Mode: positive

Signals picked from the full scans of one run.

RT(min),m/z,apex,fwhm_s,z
0.12,130.971,6.0e1,8,-
0.51,158.966,8.6e1,23,-
0.68,146.169,5.9e1,4,-
0.70,415.885,9.3e1,4,-
0.71,638.889,5.3e2,4,-
0.71,112.009,3.2e2,4,1
0.71,224.996,2.5e2,4,-
0.71,268.954,1.8e2,4,-
0.71,410.930,1.4e2,4,-
0.71,414.890,1.3e2,4,-
0.71,385.928,1.2e2,4,-
0.71,270.953,1.0e2,4,-
0.71,527.902,9.4e1,3,-
0.71,613.894,8.9e1,4,-
0.71,269.956,8.4e1,3,-
0.71,498.912,7.9e1,5,-
0.71,450.906,7.7e1,4,-
0.71,755.865,7.5e1,2,-
0.71,584.902,7.1e1,3,-
0.71,296.947,7.1e1,4,-
0.72,223.990,6.4e2,4,-
0.72,640.889,6.0e2,3,1
0.72,639.892,4.7e2,4,-
0.72,111.012,3.2e2,5,-
0.72,382.934,3.1e2,4,-
0.72,225.993,2.4e2,4,-
0.72,384.931,2.4e2,4,-
0.72,413.885,2.0e2,4,-
0.72,184.965,2.0e2,4,1
0.72,671.843,1.9e2,4,-
0.72,383.935,1.8e2,4,-
0.72,183.969,1.7e2,4,-
0.72,670.847,1.7e2,3,-
0.72,202.977,1.5e2,4,1
0.72,669.848,1.5e2,3,-
0.72,213.921,1.4e2,4,-
0.72,526.910,1.4e2,4,-
0.72,672.839,1.4e2,4,1
0.72,254.948,1.3e2,4,-
0.72,612.892,1.1e2,3,-
0.72,412.926,1.1e2,4,-
0.72,610.898,8.6e1,4,-
0.72,754.870,7.7e1,3,-
0.72,452.906,7.3e1,4,-
0.72,110.266,7.3e1,3,-
0.72,614.889,6.8e1,4,-
0.72,727.871,6.1e1,3,-
0.72,756.858,5.7e1,3,-
0.73,110.000,8.1e2,3,-
0.73,182.965,4.9e2,5,-
0.73,200.976,4.0e2,4,-
0.73,114.990,1.8e2,4,-
0.73,128.023,1.7e2,5,-
0.73,151.039,1.6e2,4,-
0.73,201.980,1.4e2,4,-
0.73,140.967,1.2e2,5,-
0.73,524.911,1.2e2,4,-
0.73,214.920,8.0e1,4,-
0.73,231.929,6.4e1,5,-
0.73,141.966,6.2e1,5,-
0.74,299.904,7.5e1,3,-
0.74,100.028,5.9e1,5,-
0.76,320.870,8.0e2,2,-
0.76,304.899,2.0e2,2,-
0.77,258.906,1.7e2,3,-
0.78,274.878,8.6e2,3,-
0.78,190.917,3.3e2,3,-
0.78,276.879,2.1e2,3,-
0.78,426.830,1.7e2,2,-
0.78,358.841,1.1e2,3,-
0.79,516.745,1.7e2,3,-
0.79,584.737,1.5e2,2,-
0.79,206.888,1.1e3,3,-
0.79,122.927,1.1e3,3,-
0.79,292.852,4.9e2,3,-
0.79,208.890,2.8e2,3,-
0.79,124.927,2.0e2,3,-
0.79,448.757,1.4e2,2,-
0.79,432.784,1.3e2,2,-
0.79,606.672,1.2e2,3,-
0.79,774.599,1.0e2,2,-
0.79,602.708,9.5e1,2,-
0.79,784.608,6.8e1,2,-
0.79,518.746,6.0e1,2,-
0.80,764.606,8.5e1,2,-
0.80,528.754,8.3e1,3,-
0.82,175.124,2.6e2,2,-
0.83,105.115,9.6e1,3,-
0.84,430.781,8.0e1,3,-
0.85,147.079,5.0e2,4,-
0.85,258.115,2.9e2,3,-
0.85,305.142,1.1e2,3,-
0.85,294.852,8.0e1,5,-
0.85,304.155,6.5e1,4,-
0.85,130.050,4.7e2,4,1
0.85,102.057,1.1e2,3,-
0.86,148.061,5.8e2,4,-
0.86,104.072,3.2e2,3,-
0.86,215.025,1.5e2,4,-
0.86,134.051,7.9e1,9,-
0.88,203.057,2.9e2,5,-
0.88,219.031,1.8e2,5,1
0.88,177.067,9.6e1,4,-
0.89,104.108,2.3e2,14,-
0.89,591.049,5.8e1,2,-
0.90,455.118,1.1e3,3,1
0.90,439.146,3.6e2,3,1
0.90,293.066,8.6e2,2,-
0.91,247.047,2.2e2,8,-
0.92,161.096,1.2e2,4,-
0.93,543.137,5.5e2,3,1
0.93,335.069,4.8e2,2,1
0.93,325.117,3.6e2,3,-
0.93,490.185,2.7e2,4,1
0.93,366.116,2.1e2,5,1
0.93,343.129,2.0e2,2,-
0.93,527.163,1.8e2,3,-
0.93,145.054,1.5e2,3,-
0.93,123.058,1.3e2,2,-
0.93,279.055,1.1e2,3,-
0.93,489.198,9.7e1,4,-
0.93,667.190,8.9e1,3,-
0.93,163.065,7.1e1,5,-
0.94,348.072,1.0e3,3,1
0.94,127.041,2.2e2,3,-
0.94,1065.320,1.2e2,3,1
0.94,1032.320,9.6e1,2,-
0.94,441.104,7.3e1,4,-
0.94,364.076,7.1e1,4,-
0.94,835.265,6.5e1,2,2
0.94,696.226,5.9e1,2,2
0.95,381.072,2.8e3,6,-
0.95,365.105,1.3e3,5,-
0.95,382.086,5.8e2,5,-
0.95,383.085,4.4e2,6,1
0.95,723.201,3.1e2,3,1
0.95,707.229,2.9e2,4,1
0.95,476.170,1.2e2,5,-
0.95,261.046,1.1e2,5,-
0.95,738.162,8.0e1,3,-
0.96,643.176,9.7e1,3,-
0.96,837.140,7.1e1,3,-
0.96,396.045,6.3e1,5,-
0.96,460.208,2.1e2,3,-
0.97,118.088,1.6e2,3,-
0.97,517.011,1.2e2,4,-
0.97,185.012,7.7e1,3,-
0.97,859.130,7.5e1,4,-
0.97,229.158,6.2e1,4,-
0.98,277.038,7.4e1,6,-
0.99,501.035,8.0e1,6,-
1.07,242.995,1.1e2,7,-
1.30,152.061,6.8e1,4,-
1.32,118.088,2.0e2,3,-
1.33,348.070,1.1e3,2,-
1.33,349.079,1.8e2,2,-
1.33,161.098,9.4e1,3,-
1.33,484.127,9.0e1,2,-
1.33,277.037,7.8e1,3,-
1.33,136.065,6.3e1,3,-
1.33,217.136,5.7e1,3,-
1.34,364.072,9.4e1,4,-
1.35,185.012,1.6e2,6,-
1.41,133.035,7.2e1,7,-
1.43,150.062,1.3e2,7,-
1.48,242.993,7.7e1,7,-
1.49,169.017,1.3e2,7,-
1.49,242.997,1.1e2,4,-
1.54,393.988,1.5e2,7,-
1.54,437.979,1.5e2,6,-
1.54,129.022,1.5e2,7,-
1.54,139.006,1.2e2,7,-
1.55,438.988,1.1e2,6,-
1.56,215.021,5.9e1,8,-
1.63,130.055,7.7e1,5,-
1.64,337.093,1.3e2,7,2
1.78,514.134,9.3e1,3,-
1.79,322.087,4.5e2,3,2
1.79,643.177,2.5e2,3,-
1.79,130.053,1.0e2,5,-
1.81,332.137,1.7e2,4,-
1.83,113.036,6.8e1,5,-
1.83,229.160,6.2e1,10,-
1.87,182.082,4.5e2,5,-
1.87,165.057,3.2e2,4,-
1.87,613.166,2.8e2,3,-
1.87,484.128,1.0e2,5,-
1.87,183.089,7.3e1,4,-
1.87,123.047,6.8e1,4,-
1.88,307.082,3.3e2,4,2
1.88,136.079,1.8e2,4,-
1.88,101.025,1.2e2,4,-
1.88,484.120,1.0e2,4,-
1.88,308.087,1.0e2,4,-
1.88,147.048,7.4e1,4,-
1.88,408.006,7.1e1,3,-
1.88,289.979,6.3e1,3,-
1.88,355.082,6.1e1,5,-
1.89,346.062,5.8e1,3,-
1.93,241.159,6.7e1,13,-
1.95,132.103,3.2e2,4,-
1.95,348.075,3.0e2,3,1
1.95,462.261,5.8e1,4,-
1.98,136.064,2.8e2,2,1
1.98,269.114,2.8e2,4,1
1.99,219.139,6.3e1,2,-
2.04,152.062,6.2e1,4,-
2.05,132.100,4.9e2,3,1
2.11,334.165,2.7e2,3,-
2.11,335.173,5.7e1,4,-
2.15,422.115,7.1e1,3,-
2.16,229.157,1.2e2,3,1
2.18,261.149,7.6e1,3,-
2.27,203.143,1.0e2,4,-
2.27,160.079,7.2e1,3,-
2.33,158.966,8.5e1,25,-
2.55,121.086,7.6e1,4,-
2.55,131.052,5.9e1,3,-
2.55,167.094,1.5e2,3,-
2.60,434.166,5.7e1,6,-
2.64,384.119,1.1e2,3,1
2.66,203.142,8.8e1,3,-
2.68,281.156,1.6e2,3,-
2.71,404.150,6.2e1,7,-
2.72,158.966,1.1e2,38,-
2.72,404.155,6.7e1,6,-
2.73,219.139,1.6e2,3,-
2.93,474.176,7.5e2,3,1
3.04,298.102,2.0e2,3,-
3.05,501.124,1.3e2,3,-
3.05,130.971,6.0e1,81,-
3.09,113.967,6.3e1,74,-
3.09,231.177,8.3e1,3,-
3.11,229.159,8.1e1,5,-
3.15,448.195,8.2e2,3,1
3.16,158.966,1.0e2,20,-
3.20,205.101,2.8e2,3,1
3.21,593.203,7.1e1,3,1
3.22,406.139,8.6e1,3,-
3.22,483.052,6.6e1,3,-
3.22,353.088,5.8e1,3,-
3.26,561.247,2.9e2,3,1
3.30,359.233,1.3e2,3,-
3.31,277.123,5.7e1,2,-
3.35,231.174,2.4e2,3,-
3.60,581.148,4.6e3,3,1
3.60,1161.302,1.5e2,2,1
3.60,580.147,8.5e1,3,-
3.60,613.143,7.1e1,3,-
3.60,607.608,6.9e1,2,1
3.60,1214.225,6.5e1,2,1
3.60,579.141,6.0e1,4,-
3.63,436.180,1.9e2,10,1
3.64,438.190,1.3e2,4,-
3.64,177.059,1.2e2,4,-
3.66,113.967,6.5e1,26,-
3.67,444.217,7.9e1,3,-
3.70,401.166,1.3e2,3,-
3.76,408.186,7.5e1,3,-
3.77,595.171,1.4e2,2,1
3.78,635.077,6.6e1,5,-
3.79,582.158,3.6e3,3,1
3.79,1161.302,4.2e2,3,-
3.79,563.144,1.9e2,5,1
3.79,613.150,1.7e2,5,1
3.79,608.111,1.0e2,4,1
3.80,1741.462,3.4e2,3,1
3.80,580.148,2.5e2,4,-
3.80,579.140,1.9e2,4,-
3.80,1215.226,1.2e2,4,1
3.80,1163.315,1.0e2,3,-
3.80,581.724,1.0e2,3,-
3.80,597.150,8.2e1,3,1
3.80,634.063,7.4e1,4,-
3.80,607.607,7.1e1,5,-
3.83,406.169,1.8e2,11,1
3.85,408.181,1.3e2,3,1
3.86,581.146,5.0e3,4,-
3.86,1161.303,1.3e2,3,1
3.86,634.070,7.2e1,4,-
3.86,635.070,6.1e1,2,-
3.86,245.190,1.8e2,4,-
3.87,1145.305,7.6e1,3,-
3.88,565.151,4.8e3,2,-
3.88,566.162,1.6e3,3,1
3.88,547.147,1.4e2,3,-
3.89,233.091,1.0e2,3,-
3.92,611.162,4.3e3,3,1
3.92,610.159,9.2e1,3,-
3.92,665.088,8.9e1,4,-
3.92,449.113,7.6e1,3,-
3.92,643.157,5.7e1,3,-
3.93,515.147,6.2e1,3,-
3.97,727.218,2.3e2,3,1
3.99,595.171,2.5e2,3,1
4.03,652.813,1.0e2,3,2
4.04,618.071,8.2e1,4,-
4.04,591.615,6.7e1,3,-
4.04,619.083,5.8e1,5,-
4.05,1182.227,1.6e2,2,1
4.05,592.118,8.7e1,3,2
4.05,1746.370,6.5e1,3,-
4.05,665.088,6.3e1,4,1
4.06,566.161,4.3e3,4,1
4.06,1129.317,4.5e2,3,1
4.06,1693.464,4.4e2,2,1
4.06,547.150,4.3e2,3,1
4.06,565.727,2.3e2,3,-
4.06,245.189,2.0e2,2,1
4.06,1748.379,6.0e1,3,1
4.07,259.207,8.4e1,3,-
4.08,956.138,1.1e2,2,-
4.08,727.205,7.9e1,5,1
4.08,587.145,5.9e1,4,-
4.08,340.078,3.1e2,3,-
4.08,341.087,8.4e1,3,-
4.08,727.215,6.3e1,3,1
4.09,437.996,6.4e1,4,-
4.10,611.165,1.4e2,5,-
4.12,449.107,1.7e3,3,1
4.14,773.201,7.9e2,3,1
4.15,566.162,1.9e3,4,1
4.15,547.152,2.1e2,3,1
4.16,618.073,7.1e1,3,-
4.16,1129.328,6.7e1,3,-
4.16,587.149,6.7e1,4,-
4.16,1182.229,6.5e1,3,-
4.16,592.113,6.3e1,3,2
4.19,181.055,5.9e1,3,-
4.21,595.169,2.0e3,3,1
4.25,236.185,4.3e2,3,-
4.25,158.968,9.5e1,4,-
4.28,649.090,1.0e2,3,-
4.28,598.189,9.9e1,3,-
4.29,1242.252,7.2e1,2,-
4.30,595.166,4.0e3,4,1
4.34,480.226,7.3e2,3,1
4.35,579.170,6.0e1,3,-
4.38,179.074,1.2e2,3,-
4.38,197.086,7.6e1,2,-
4.39,757.204,1.6e3,3,1
4.40,565.157,1.3e2,8,-
4.41,625.176,4.8e3,4,1
4.41,787.216,4.8e3,3,1
4.42,482.242,6.6e2,3,1
4.42,678.096,1.2e2,3,-
4.42,463.129,9.3e1,2,-
4.42,679.100,8.9e1,5,1
4.45,535.149,9.2e2,3,1
4.45,130.971,5.6e1,33,-
4.46,480.226,6.9e2,3,1
4.48,579.178,2.0e2,3,-
4.48,611.165,5.7e1,6,-
4.50,483.246,9.9e1,3,-
4.51,801.232,7.4e1,3,-
4.52,683.153,4.5e2,3,1
4.55,433.118,2.8e2,3,1
4.56,596.178,6.2e1,6,-
4.57,757.204,1.4e3,2,1
4.59,787.216,1.1e3,3,1
4.61,581.159,1.5e2,4,1
4.62,347.174,9.1e1,3,-
4.63,347.178,7.9e1,5,-
4.63,339.075,1.7e2,3,-
4.64,311.135,1.8e2,4,-
4.65,503.195,7.2e2,3,1
4.65,311.130,1.9e2,4,-
4.65,341.144,1.7e2,2,-
4.65,323.134,1.5e2,4,-
4.65,538.234,1.4e2,3,1
4.65,669.179,7.7e1,3,1
4.65,521.197,5.9e1,2,-
4.66,593.156,1.8e2,4,-
4.66,520.203,1.4e2,3,-
4.66,358.147,8.5e1,4,-
4.67,595.166,9.5e1,6,1
4.68,147.047,2.7e2,3,-
4.71,463.127,5.0e2,3,1
4.73,449.110,1.0e3,3,1
4.76,479.123,3.4e2,3,-
4.77,321.069,7.7e1,3,-
4.83,375.011,7.1e1,3,-
4.84,147.048,9.9e1,4,-
4.85,802.237,4.1e3,3,1
4.85,855.153,1.0e2,4,-
4.85,854.149,8.6e1,3,-
4.85,827.682,6.2e1,2,-
4.85,741.208,1.7e3,3,1
4.85,177.060,7.4e1,6,-
4.86,493.141,3.7e2,3,1
4.86,331.085,3.4e2,3,1
4.88,772.224,3.3e3,4,1
4.88,793.210,5.7e1,3,-
4.89,825.145,9.2e1,4,1
4.90,655.196,3.4e2,3,1
4.91,347.084,9.9e1,3,-
4.96,579.181,1.5e2,3,-
4.96,567.179,1.0e2,2,-
4.99,700.193,5.9e1,3,-
5.03,639.198,9.5e2,3,1
